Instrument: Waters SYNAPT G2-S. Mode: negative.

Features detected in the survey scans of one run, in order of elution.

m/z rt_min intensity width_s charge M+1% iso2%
549.108 4.79 2.0e3 32 - - -
277.161 4.79 1.4e3 20 - - -
475.111 4.79 1.1e3 24 - - -
364.043 4.79 8.4e2 20 - - -
371.071 4.79 6.0e2 20 - - -
327.050 4.79 2.2e2 15 - - -
267.119 4.85 2.5e3 25 - - -
137.024 4.85 1.9e3 20 - - -
325.035 4.85 1.4e3 28 - - -
459.085 4.85 6.1e2 12 - - -
194.904 4.85 3.3e2 73 - - -
449.101 4.90 2.0e3 33 - - -
291.085 4.90 7.6e2 37 - - -
271.114 4.90 6.8e2 44 - - -
285.041 4.90 4.3e2 20 - - -
412.125 4.90 3.6e2 45 - - -
285.077 4.98 1.3e3 37 - - -
493.123 4.98 7.8e2 28 - - -
254.925 4.98 2.7e2 28 - - -
363.161 5.04 2.4e3 25 - - -
383.165 5.04 2.2e3 28 1 19 -
389.175 5.04 8.1e2 28 - - -
425.100 5.04 7.0e2 32 - - -
202.115 5.04 6.7e2 21 - - -
417.180 5.04 5.2e2 37 - - -
178.051 5.04 4.6e2 28 - - -
393.232 5.12 1.4e3 13 - - -
316.943 5.12 1.1e3 80 - - -
137.061 5.12 9.4e2 21 - - -
235.924 5.12 8.5e2 78 - - -
255.121 5.12 8.1e2 25 - - -
297.129 5.12 4.6e2 25 - - -
146.938 5.12 3.3e2 36 - - -
190.927 5.12 2.8e2 45 - - -
306.914 5.12 1.7e2 36 - - -
313.035 5.18 1.4e3 20 - - -
273.075 5.18 1.1e3 37 - - -
205.086 5.18 8.8e2 20 - - -
293.100 5.18 6.0e2 28 - - -
289.882 5.18 4.1e2 56 - - -
435.120 5.18 2.7e2 23 - - -
185.117 5.26 2.1e3 15 - - -
242.941 5.26 1.0e3 141 - - -
307.023 5.26 9.3e2 15 - - -
137.097 5.26 6.9e2 36 - - -
793.353 5.26 3.7e2 32 - - -
371.130 5.26 3.5e2 16 - - -
469.125 5.26 2.6e2 16 - - -
396.886 5.26 2.3e2 28 - - -
347.108 5.26 1.9e2 33 - - -
477.205 5.31 2.3e3 20 - - -
428.219 5.31 1.5e3 20 1 28 -
347.203 5.31 1.0e3 45 - - -
217.049 5.31 9.2e2 25 - - -
377.081 5.31 7.0e2 57 - - -
419.129 5.31 6.1e2 33 - - -
287.184 5.31 5.6e2 36 - - -
214.144 5.31 4.7e2 20 - - -
207.929 5.31 4.4e2 45 - - -
186.929 5.31 4.3e2 137 - - -
388.162 5.31 4.2e2 32 - - -
262.106 5.31 2.2e2 36 - - -
199.133 5.37 2.3e3 15 - - -
535.206 5.37 2.1e3 20 1 33 -
411.121 5.37 1.7e3 20 - - -
146.961 5.37 8.5e2 77 - - -
452.914 5.37 5.6e2 76 - - -
195.912 5.37 5.2e2 133 - - -
310.927 5.37 5.0e2 146 - - -
164.927 5.37 3.5e2 25 - - -
158.977 5.37 3.3e2 45 - - -
297.142 5.37 3.0e2 20 - - -
259.179 5.37 2.3e2 40 - - -
399.125 5.45 2.0e3 12 - - -
347.166 5.45 1.7e3 33 - - -
341.154 5.45 1.5e3 21 - - -
316.945 5.45 1.3e3 32 - - -
378.913 5.45 7.0e2 101 - - -
447.180 5.45 5.8e2 16 - - -
304.910 5.45 4.9e2 121 - - -
151.923 5.45 4.8e2 113 - - -
446.898 5.45 3.8e2 53 - - -
145.930 5.51 1.5e3 141 - - -
243.877 5.51 3.7e2 53 - - -
150.914 5.51 2.4e2 48 - - -
248.958 5.59 2.1e3 60 - - -
217.016 5.59 1.8e3 21 - - -
209.078 5.59 1.8e3 32 - - -
180.972 5.59 1.2e3 60 - - -
384.929 5.59 6.6e2 56 - - -
321.177 5.59 3.7e2 28 - - -
525.223 5.65 1.1e3 37 - - -
239.901 5.65 9.9e2 68 - - -
316.209 5.65 9.4e2 53 - - -
503.147 5.65 7.4e2 37 - - -
261.076 5.65 6.2e2 20 - - -
341.028 5.65 6.0e2 45 - - -
477.136 5.65 2.9e2 23 - - -
207.065 5.73 1.9e3 20 - - -
289.064 5.73 1.5e3 28 - - -
179.071 5.73 1.1e3 20 - - -
283.047 5.73 9.2e2 32 - - -
181.086 5.73 8.9e2 25 - - -
491.145 5.73 4.0e2 48 - - -
497.153 5.73 3.3e2 28 - - -
219.065 5.78 2.6e3 17 - - -
285.041 5.78 1.7e3 17 - - -
207.101 5.78 8.7e2 20 - - -
837.381 5.78 7.8e2 20 - - -
423.123 5.78 7.0e2 33 - - -
217.017 5.84 2.6e3 12 - - -
385.163 5.84 2.4e3 24 - - -
381.114 5.84 2.3e3 20 - - -
243.122 5.84 2.2e3 15 - - -
399.158 5.84 2.0e3 15 - - -
423.121 5.84 1.8e3 40 - - -
421.106 5.84 1.6e3 15 - - -
471.178 5.84 1.3e3 24 - - -
467.143 5.84 7.9e2 28 - - -
333.131 5.84 6.4e2 28 - - -
275.147 5.84 5.5e2 12 - - -
279.119 5.84 3.3e2 20 - - -
369.059 5.92 2.1e3 25 - - -
433.107 5.92 1.6e3 20 - - -
391.155 5.92 1.1e3 29 - - -
375.064 5.92 1.0e3 25 - - -
465.131 5.92 1.0e3 28 - - -
421.200 5.92 6.0e2 25 - - -
353.083 5.98 2.5e3 20 - - -
409.143 5.98 2.2e3 34 - - -
397.143 5.98 2.1e3 24 - - -
285.131 5.98 1.9e3 37 - - -
475.210 5.98 1.5e3 49 - - -
419.128 5.98 1.5e3 32 - - -
327.104 5.98 6.2e2 25 - - -
451.152 5.98 6.2e2 69 - - -
285.170 5.98 5.6e2 25 - - -
211.133 6.12 2.4e3 25 - - -
429.131 6.12 2.3e3 17 - - -
493.199 6.12 1.7e3 42 - - -
219.065 6.12 1.4e3 25 - - -
476.150 6.12 1.3e3 37 - - -
253.105 6.12 1.1e3 83 - - -
358.219 6.12 1.1e3 32 - - -
297.129 6.12 9.0e2 20 - - -
511.169 6.12 8.5e2 29 - - -
307.114 6.12 7.8e2 45 - - -
447.179 6.12 4.9e2 25 - - -
532.276 6.20 2.2e3 16 - - -
479.183 6.20 2.1e3 24 - - -
291.080 6.20 1.9e3 17 - - -
389.211 6.20 1.8e3 20 - - -
336.144 6.20 1.6e3 24 - - -
479.143 6.20 1.4e3 37 - - -
447.120 6.20 1.3e3 25 - - -
435.178 6.20 9.8e2 45 - - -
359.165 6.26 2.6e3 25 - - -
530.154 6.26 2.6e3 24 - - -
187.133 6.26 2.1e3 24 - - -
363.161 6.26 2.0e3 32 - - -
677.224 6.26 1.9e3 25 - - -
388.228 6.26 1.6e3 49 - - -
435.122 6.26 1.4e3 37 - - -
445.163 6.26 1.4e3 24 - - -
463.209 6.26 6.5e2 37 - - -
456.154 6.26 4.3e2 41 - - -
246.073 6.32 2.7e3 20 - - -
289.103 6.32 2.6e3 20 - - -
344.151 6.32 2.4e3 17 - - -
548.297 6.32 2.4e3 12 - - -
453.129 6.32 2.1e3 25 - - -
497.156 6.32 1.7e3 29 - - -
386.148 6.32 1.1e3 24 - - -
465.168 6.32 1.1e3 41 - - -
457.162 6.32 9.4e2 57 - - -
407.128 6.32 9.3e2 29 - - -
211.096 6.32 8.7e2 32 - - -
493.162 6.32 7.0e2 41 - - -
351.103 6.32 6.9e2 29 - - -
463.116 6.32 6.8e2 46 - - -
433.142 6.32 6.8e2 20 - - -
163.075 6.32 6.0e2 29 - - -
353.155 6.32 4.3e2 49 - - -
581.247 6.40 2.7e3 34 - - -
455.145 6.40 2.5e3 25 - - -
525.223 6.40 2.5e3 20 - - -
397.179 6.40 2.4e3 34 - - -
523.168 6.40 2.1e3 42 - - -
405.170 6.40 2.1e3 20 - - -
423.159 6.40 2.1e3 29 - - -
235.094 6.40 1.9e3 36 - - -
341.154 6.40 1.9e3 20 - - -
363.175 6.40 1.3e3 53 - - -
265.106 6.40 1.2e3 46 - - -
395.126 6.40 1.2e3 37 - - -
375.196 6.40 1.2e3 29 - - -
517.124 6.40 1.0e3 37 - - -
469.199 6.40 8.7e2 41 - - -
435.157 6.40 7.0e2 32 - - -
293.097 6.40 6.2e2 32 - - -
